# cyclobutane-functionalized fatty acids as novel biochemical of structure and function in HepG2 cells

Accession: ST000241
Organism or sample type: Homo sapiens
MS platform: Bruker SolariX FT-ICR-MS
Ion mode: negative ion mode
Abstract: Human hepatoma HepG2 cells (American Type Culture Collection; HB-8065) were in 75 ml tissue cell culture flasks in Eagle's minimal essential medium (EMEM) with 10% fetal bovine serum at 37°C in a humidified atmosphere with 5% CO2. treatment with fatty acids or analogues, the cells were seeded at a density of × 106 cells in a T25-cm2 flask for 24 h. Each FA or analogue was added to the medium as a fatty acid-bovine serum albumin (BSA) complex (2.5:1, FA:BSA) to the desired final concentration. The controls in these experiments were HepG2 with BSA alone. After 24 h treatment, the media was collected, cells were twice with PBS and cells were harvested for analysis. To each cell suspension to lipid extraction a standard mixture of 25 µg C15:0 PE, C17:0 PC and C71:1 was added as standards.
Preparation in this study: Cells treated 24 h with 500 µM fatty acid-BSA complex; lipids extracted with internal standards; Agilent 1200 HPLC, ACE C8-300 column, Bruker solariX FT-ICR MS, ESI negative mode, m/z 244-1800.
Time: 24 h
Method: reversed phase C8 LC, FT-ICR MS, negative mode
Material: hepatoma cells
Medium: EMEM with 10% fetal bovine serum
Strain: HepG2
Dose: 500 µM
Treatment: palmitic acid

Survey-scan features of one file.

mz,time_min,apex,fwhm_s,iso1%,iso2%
670.073,2.66,1.3e5,167,-,-
826.088,3.51,1.4e5,82,-,-
826.088,5.10,1.4e5,65,-,-
826.088,7.94,1.6e5,90,-,-
449.144,11.00,3.4e5,16,-,-
449.144,11.48,4.1e5,17,24,-
499.164,12.64,2.6e5,11,-,-
431.179,12.64,2.3e5,12,37,-
450.257,16.15,2.0e5,9,-,-
804.556,16.22,1.4e5,29,-,-
832.587,16.24,3.2e5,14,-,-
830.570,16.24,1.5e5,24,-,-
858.601,16.24,1.5e5,35,-,-
325.182,16.24,1.3e5,12,-,-
806.572,16.27,4.1e5,10,-,-
500.271,16.27,4.1e5,10,35,-
857.653,16.28,2.1e5,13,-,-
299.199,16.34,6.2e5,5,-,-
219.174,16.34,4.9e5,8,-,-
599.400,16.36,2.8e5,9,49,-
807.576,16.37,2.1e5,13,-,-
858.656,16.37,1.7e5,13,-,-
833.590,16.39,1.9e5,19,-,-
300.203,16.39,1.6e5,17,-,-
299.199,16.47,5.6e5,5,-,-
639.430,16.52,6.0e5,11,48,16
339.230,16.58,6.1e5,5,-,-
679.460,16.61,2.7e5,6,58,-
340.233,16.62,1.6e5,11,-,-
538.307,17.03,1.9e5,19,-,-
858.656,17.22,1.4e5,16,-,-
804.556,17.41,1.3e5,40,-,-
857.653,17.44,2.2e5,44,54,-
858.601,17.53,1.7e5,37,-,-
452.273,17.62,1.8e6,10,22,-
833.590,17.67,1.7e5,22,-,-
858.655,17.71,1.4e5,17,-,-
653.289,17.77,2.4e5,8,43,-
491.289,17.95,2.8e5,11,41,-
478.287,18.00,8.3e5,13,37,-
